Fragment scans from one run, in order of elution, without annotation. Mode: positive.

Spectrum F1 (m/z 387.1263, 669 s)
83.0131 27
95.0500 6
125.0598 13
215.0676 5
225.0890 15
229.0513 45
230.0592 22
231.0603 13
243.0618 18
244.0739 14
245.0780 16
255.0536 8
256.0729 15
257.0844 7
260.0891 6
261.0755 9
263.1063 12
264.1161 9
277.0851 7
281.0660 5
281.1158 44
282.1252 10
291.1011 18
292.1066 6
293.0858 6
307.0959 22
309.1106 72
310.1156 25
319.1076 11
322.0815 9
337.1054 100
338.1030 15
356.1175 10
369.1310 37
370.1335 6
371.1365 5

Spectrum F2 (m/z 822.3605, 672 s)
346.1071 5
419.8784 5
436.2632 100
437.2728 42
437.3399 11
523.8165 6

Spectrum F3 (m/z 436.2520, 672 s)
69.0333 4
86.0596 100
87.0437 26
104.0704 69
105.0738 5
163.0389 4
177.0916 4
181.0487 15
181.1156 2
189.0521 4
191.1767 2
192.2123 2
203.0708 32
203.1835 2
204.0684 4
205.0864 3
207.0635 13
217.0908 4
221.0803 97
222.0881 14
223.1158 2
231.1014 3
235.0982 7
245.1586 2
259.1321 4
277.1459 3
287.2027 2
315.1977 26
316.2000 6
333.2049 22
334.2126 8
351.2176 2
418.2608 27
419.2597 6
419.3612 2
434.2498 3

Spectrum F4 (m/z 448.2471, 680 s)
70.0649 47
95.0798 6
100.0797 6
116.0704 100
116.1108 7
117.0740 7
203.0651 6
205.0834 5
221.0782 17
222.0815 9
315.1880 15
333.2045 8
430.2583 39
431.2650 8
432.1994 7

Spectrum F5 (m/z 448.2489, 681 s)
70.0644 73
116.0710 100
117.0724 10
177.0874 10
203.0668 15
217.1845 8
221.0822 19
222.0800 6
311.1613 6
315.2025 14
333.2092 9
333.2754 6
430.2643 60
431.2630 17
431.3228 6
432.2694 7

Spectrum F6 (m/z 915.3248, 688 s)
247.0812 5
607.2501 100
607.6153 5
608.2550 33
609.2626 9
753.3130 6
769.3071 35
769.4580 9
770.3108 15
770.4808 6
771.2971 7

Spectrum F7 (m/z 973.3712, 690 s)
129.0530 3
147.0580 3
163.0408 14
164.0500 3
181.0428 2
309.0961 4
325.0909 30
326.0950 7
326.1952 3
471.1523 4
472.1624 3
485.2523 100
486.2544 27
487.2564 6
503.2523 5
503.3373 4
504.2670 3
577.2956 2
631.3124 14
632.3129 7
633.3255 2
647.2861 4
649.2753 3
809.3587 3
810.2938 2

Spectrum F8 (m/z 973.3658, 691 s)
147.0661 5
163.0442 9
181.0565 3
309.0981 6
309.1503 2
325.0906 39
325.3175 2
326.0949 11
467.2325 2
471.1451 6
472.1557 3
485.2543 100
486.2547 39
487.2043 3
487.2682 6
487.3536 2
502.2739 2
503.2712 8
504.2689 2
595.3744 2
631.3041 12
631.4402 4
632.3164 6
633.2734 3
647.3013 5
649.3089 3
779.3295 3
809.3098 3
810.3668 3
810.4576 2
848.6786 3

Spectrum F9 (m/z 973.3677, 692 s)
85.0426 2
147.0630 4
163.0387 12
237.1034 2
309.0843 3
325.0893 30
326.0912 6
471.1538 5
485.2560 100
486.2546 35
487.2578 7
502.2410 2
503.2524 7
504.2382 3
505.3240 2
607.9810 2
631.3080 12
632.3215 6
633.3366 3
647.3204 7
648.1666 2
649.3150 4
809.3375 3
809.4362 3
810.3246 2

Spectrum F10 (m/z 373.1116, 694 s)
83.0128 18
84.0145 5
95.0855 5
111.0426 7
205.0792 5
231.0623 59
232.0725 9
239.0679 7
240.0898 6
243.0661 7
244.0645 7
245.0450 100
246.0473 21
267.1041 6
295.0943 38
313.1387 5
319.2300 4
323.0935 13
341.1035 20
342.0998 9

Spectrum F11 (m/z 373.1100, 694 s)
67.0865 3
83.0127 22
171.0709 4
231.0639 49
232.0722 7
239.0758 7
243.0735 5
244.0744 5
245.0425 100
245.2184 3
246.0511 10
255.1692 3
259.0897 4
295.0981 14
296.0943 5
313.1440 4
316.0862 3
323.0944 8
324.1176 3
341.1039 28
342.1061 7

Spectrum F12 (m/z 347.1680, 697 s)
69.0698 27
81.0671 5
111.1196 5
145.0652 25
153.9490 6
163.0703 5
165.0556 6
173.0611 12
174.0614 6
175.0713 5
175.1154 6
189.1672 5
190.0941 8
191.0697 13
193.0811 5
201.0538 5
204.0360 11
205.0843 26
219.0659 100
220.0629 8
221.0822 5
231.0913 6
237.0754 11
238.0810 6
247.1286 5
309.8108 5
313.1837 5
330.0720 15
331.0754 9
331.1896 10
332.0797 7
345.0928 16
345.1333 12

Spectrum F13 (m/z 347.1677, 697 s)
69.0695 58
91.0501 4
93.0694 4
95.0819 5
111.1202 5
117.0716 15
119.0831 5
121.0623 4
145.0640 32
147.0769 5
163.0740 8
165.0595 4
173.0574 35
174.0582 7
175.0769 6
177.0840 13
191.0746 9
201.0619 6
204.0428 10
205.0829 13
217.1269 5
219.0650 100
220.0710 18
221.0816 9
223.1651 5
227.0965 7
237.0753 18
238.0807 4
255.0972 5
273.1875 5
283.1605 6
313.1829 4
330.0605 12
331.0739 10
331.1864 4
345.0910 5

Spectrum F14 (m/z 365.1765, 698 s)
69.0695 48
81.0704 12
109.0974 13
139.0367 11
145.0633 12
145.0942 9
153.0569 12
161.0621 9
173.0601 15
175.0711 9
177.0898 9
179.0716 23
191.0701 15
192.0749 9
193.0852 100
194.0881 10
199.1034 9
203.0739 12
205.0868 15
207.0939 11
217.1179 10
219.0680 22
219.1131 16
221.0791 10
221.1301 10
227.1107 9
229.1152 12
233.1212 13
237.0764 13
245.1094 9
247.1373 23
255.1131 10
283.1756 15
303.1973 11
311.1562 12
331.1879 9

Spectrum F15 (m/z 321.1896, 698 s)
69.0679 11
79.0572 4
81.0876 6
83.0881 4
85.0608 5
95.0830 4
105.0406 5
129.0733 4
133.0731 4
135.0675 4
139.0351 15
147.0859 4
152.0948 4
153.0580 9
161.0593 8
161.1030 4
173.0632 9
173.1113 4
175.0749 16
179.0703 41
180.0720 6
191.0682 11
193.0850 100
194.0920 7
199.1440 6
201.0865 4
205.0856 7
207.1009 19
208.0994 8
215.0448 5
219.0973 8
221.1154 5
229.1160 6
233.1143 20
247.1318 17
303.2039 9

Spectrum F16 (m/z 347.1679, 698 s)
67.0541 3
69.0685 33
70.0717 3
81.0711 4
109.1045 4
111.1127 5
117.0696 6
119.0888 2
145.0642 22
146.0650 3
147.0756 4
163.0777 3
173.0579 25
173.1726 2
174.0648 7
175.0733 3
187.0701 3
189.0879 3
189.1201 3
189.1546 3
191.0689 5
193.0835 3
201.0545 7
204.0665 2
205.0883 7
219.0661 100
220.0691 14
221.0716 3
237.0744 15
238.0900 3
245.1876 3
283.1627 3
285.1908 4
330.0681 7
331.0748 4
345.0936 3

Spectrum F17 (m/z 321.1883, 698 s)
69.0713 12
91.0560 3
109.1027 8
110.1328 4
113.0943 4
121.1037 4
129.0673 4
133.0679 4
139.0406 20
143.0506 4
147.0817 4
153.0555 22
154.0631 4
158.0644 3
161.0621 11
167.0705 5
173.0640 11
175.0809 10
179.0714 37
179.1718 4
180.0744 4
189.0847 4
189.1349 3
191.0704 15
193.0850 100
194.0891 12
201.0900 3
203.0970 5
207.1001 16
215.1396 5
219.1023 15
229.1196 3
233.1182 22
247.1384 11
248.1288 5
303.1924 6

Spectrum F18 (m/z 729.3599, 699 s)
105.0677 6
123.1117 6
191.0677 9
193.0868 19
194.0993 5
207.1112 5
219.0615 5
221.1259 5
233.1343 5
237.0769 8
247.1259 8
257.1899 5
263.0956 9
283.1607 5
301.1828 8
303.1923 20
309.2294 5
311.1544 5
319.1915 10
320.1945 9
321.2041 100
321.3138 5
322.2079 18
323.1883 5
329.1879 5
330.2196 4
331.1928 9
337.2039 7
338.2057 8
347.1850 46
348.1896 10
349.2027 7
365.1947 33
366.1957 10
513.4548 4
667.3920 5

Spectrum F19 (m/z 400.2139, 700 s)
69.0703 34
81.0679 8
95.0852 9
109.0981 14
111.1280 12
119.0812 8
121.1012 7
135.0815 7
153.0576 17
173.0577 14
175.0767 17
179.0698 26
191.0688 15
193.0851 100
194.0889 20
201.1230 7
203.1131 7
207.0652 19
207.1012 7
217.1482 9
219.0631 27
219.1335 11
221.1316 7
233.1211 8
235.0682 7
245.1819 8
247.1476 16
263.0952 8
275.2210 7
283.1722 9
291.1871 8
298.8054 7
303.2037 10
319.1952 8
321.2045 12
329.1670 9

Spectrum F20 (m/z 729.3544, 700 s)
129.1324 4
153.0538 4
179.0683 7
191.0719 7
193.0849 28
207.1410 4
209.0837 4
219.0525 4
233.1211 4
247.1334 9
259.1914 4
273.1826 4
275.2064 4
283.1634 7
285.1991 4
293.2172 5
301.1830 13
303.1887 18
304.1945 7
311.1664 4
319.1840 16
320.1927 6
321.2057 100
322.2065 21
329.1761 12
330.1718 6
331.1871 7
337.2086 9
339.0093 4
347.1817 50
348.1915 12
349.2088 4
365.1974 43
366.1982 13
380.4574 4
667.3884 4

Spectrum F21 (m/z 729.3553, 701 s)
69.0682 5
111.1146 6
153.0554 5
179.0674 7
193.0876 24
219.0668 4
221.1306 3
233.1175 4
237.0809 5
239.0924 6
247.1362 7
265.0988 3
283.1715 4
291.1953 3
301.1786 8
303.1969 14
304.1949 6
309.2122 4
311.1751 3
319.1941 10
320.1976 4
321.2036 100
322.2095 22
323.2120 7
329.1723 10
331.2009 8
337.2066 8
338.2079 4
347.1867 54
348.1880 13
365.1940 43
366.1948 9
515.2277 3
667.3699 4
668.3928 4
694.3547 3

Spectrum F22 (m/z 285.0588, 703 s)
133.0611 22
135.0428 22
153.0268 28
185.1044 44
241.1474 27
242.0586 30
243.0751 24
270.0530 100

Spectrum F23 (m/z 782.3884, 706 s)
193.0805 18
207.0983 7
221.1066 6
247.1273 6
285.2003 6
289.1433 6
293.2436 5
301.1826 8
303.1952 10
311.2039 9
312.1520 5
319.2321 8
321.2074 100
322.2073 12
329.1819 9
337.1874 9
337.2445 6
347.1835 44
364.2052 6
365.1957 66
366.1869 11
382.2217 38
383.2261 8
400.2311 83
401.2390 16

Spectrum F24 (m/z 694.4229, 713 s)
316.2909 2
321.2071 4
337.2308 1
339.2167 100
340.2191 19
341.2231 3
356.2459 23
357.2401 4
357.2752 3
421.7544 1

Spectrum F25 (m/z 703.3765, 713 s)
153.0643 2
193.0847 10
247.1231 4
275.1981 3
285.1878 2
303.1978 7
304.1942 3
319.2052 2
321.2048 95
321.3828 2
322.2079 13
323.2015 2
339.2162 100
340.2163 22
347.1869 12
348.1819 2
349.2195 2
357.1888 2
365.1978 6

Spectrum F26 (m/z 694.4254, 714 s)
194.2131 1
316.2831 1
321.2059 4
322.2020 2
338.9635 1
339.2164 100
340.2217 24
341.2223 3
356.2421 20
357.2405 7
358.2477 3
488.8469 1
657.2971 1

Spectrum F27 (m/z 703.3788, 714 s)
193.0871 9
247.1376 3
275.1011 2
303.2039 7
319.1852 3
321.2056 90
322.2105 20
339.2177 100
339.3152 6
340.2188 19
340.3788 3
341.2297 4
347.1866 12
365.1897 5
366.1865 3
366.2522 3
379.0675 2

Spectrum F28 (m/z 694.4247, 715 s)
321.2040 5
339.2173 100
340.2189 19
341.2222 3
342.2296 1
356.2407 25
357.2495 6
561.7184 1

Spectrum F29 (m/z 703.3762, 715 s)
179.0677 6
193.0852 8
207.1290 3
233.1221 3
247.1418 3
303.1939 8
304.1915 2
321.2065 93
322.2121 15
339.0577 3
339.2164 100
340.2188 22
342.2505 3
347.1863 10
348.2020 3
365.1961 10
366.2010 3
624.3520 3

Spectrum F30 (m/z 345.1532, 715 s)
69.0697 36
81.0714 3
83.0506 3
91.0534 7
93.0704 11
95.0858 5
109.1038 4
111.1132 6
117.0701 6
119.0840 4
135.0739 5
145.0665 20
159.0891 4
161.1199 3
173.0594 18
174.0626 4
175.0736 3
187.0761 4
189.0880 3
191.0691 6
199.1138 3
201.0591 5
205.0833 4
207.0988 9
213.0946 4
217.0750 4
217.1114 9
219.0682 100
220.0659 4
237.0780 13
237.1650 4
241.1214 5
271.1452 4
283.1638 4
329.1742 5
330.0662 8

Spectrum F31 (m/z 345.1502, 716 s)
69.0688 30
79.0500 3
81.0698 4
93.0697 10
95.0877 3
97.0665 3
105.0692 3
111.1163 3
117.0723 5
145.0656 21
159.1110 4
161.0987 4
173.0603 26
174.0683 4
185.0980 3
187.0759 5
191.0682 6
193.0848 5
195.1142 3
204.0417 5
207.1035 10
217.1083 3
219.0662 100
220.0684 5
237.0731 14
241.1210 3
242.1195 3
245.1191 3
249.1619 3
255.1709 3
259.1625 3
273.1964 3
283.1858 3
299.1561 4
301.1812 4
330.0753 6

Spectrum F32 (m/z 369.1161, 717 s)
83.0132 17
95.0784 4
199.9195 4
225.0901 8
226.0950 4
228.0755 3
229.0531 7
230.0548 6
235.1097 6
243.0629 4
249.0934 4
253.0753 5
255.0628 5
256.0743 14
263.1068 6
281.1183 72
282.1183 14
291.1003 12
293.0782 52
294.0859 14
307.0996 6
308.1064 31
308.2087 4
309.1107 100
310.1230 15
311.1173 6
319.0887 4
337.1028 97
338.1063 28
339.1052 4

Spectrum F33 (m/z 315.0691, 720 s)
81.0706 5
137.1313 5
160.1325 4
168.0150 4
189.0924 4
201.1252 4
280.2801 5
300.0617 100
301.0691 14
302.0729 7

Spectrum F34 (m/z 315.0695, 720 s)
109.1014 1
133.0692 2
168.0042 7
187.0835 2
279.2003 2
300.0627 100
301.0659 14
302.0603 1
302.0811 2

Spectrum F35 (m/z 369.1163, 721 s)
67.0575 7
83.0117 13
95.0496 41
225.0843 9
228.0789 6
229.0470 23
230.0615 7
231.0617 27
237.1274 6
243.0620 11
244.0775 12
245.0848 10
249.1293 6
255.0623 8
256.0734 17
257.0744 13
263.1102 7
265.1259 7
281.1158 70
282.1180 21
291.1015 12
293.0835 52
294.0877 20
295.0818 7
307.1007 10
308.0993 25
309.1122 100
310.1099 25
311.1276 10
312.1217 5
319.0939 6
321.1160 6
337.1047 96
337.1581 32
338.1083 23
339.1180 28

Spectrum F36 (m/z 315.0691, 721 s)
168.0055 4
272.0710 1
300.0619 100
301.0681 21
302.0706 3

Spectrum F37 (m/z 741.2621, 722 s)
369.1464 13
370.1284 6
371.1478 100
371.4146 5
372.1541 35
373.1499 6

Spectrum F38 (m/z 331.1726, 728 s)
67.0556 46
68.0591 6
71.0895 6
79.0521 47
91.0524 9
93.0712 6
95.0866 8
107.0858 100
108.0935 11
125.0945 13
143.0854 8
177.0983 7
187.0746 11
188.0815 6
189.0908 39
199.1205 6
203.0658 7
205.0777 22
207.1021 47
219.0968 7
226.0993 6
227.1080 7
231.1048 14
232.1104 7
243.0955 5
266.1631 6

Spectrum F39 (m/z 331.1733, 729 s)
67.0545 100
79.0530 29
81.0725 7
91.0577 13
92.0606 4
95.0855 14
97.1041 6
105.0720 4
107.0856 88
108.0855 6
125.0993 7
131.0850 4
159.0834 10
161.0970 9
167.0833 4
187.0714 7
189.0898 20
190.1042 3
197.0944 4
205.0853 6
207.1019 49
208.1053 14
217.1291 5
218.1156 3
218.1787 5
225.0850 5
229.1122 5
231.0993 15
233.1132 7
243.1080 7
245.1282 5
246.1157 3
273.1314 3
313.1886 4

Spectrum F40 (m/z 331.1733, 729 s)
65.0387 7
67.0539 93
79.0542 38
81.0688 10
91.0557 17
93.0676 4
95.0858 9
96.0888 5
97.1034 4
105.0677 7
107.0850 100
108.0855 5
119.0513 7
125.0973 8
143.0987 4
159.0829 7
161.0957 15
175.0819 8
175.1118 4
187.0680 9
189.0910 29
190.0881 5
191.0770 5
205.0873 9
207.1019 44
208.1066 9
213.0907 6
215.1183 4
217.0791 5
217.1173 5
231.1071 10
232.1075 12
233.1244 4
243.1077 4
285.1855 5
313.1741 7

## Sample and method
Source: Eremophila complanata
MS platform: micrOTOF-Q II
Preparation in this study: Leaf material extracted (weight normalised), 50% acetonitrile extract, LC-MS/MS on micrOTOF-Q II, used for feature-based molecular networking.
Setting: eremean
Material: leaf extract
Phylogenetic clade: h14
Title: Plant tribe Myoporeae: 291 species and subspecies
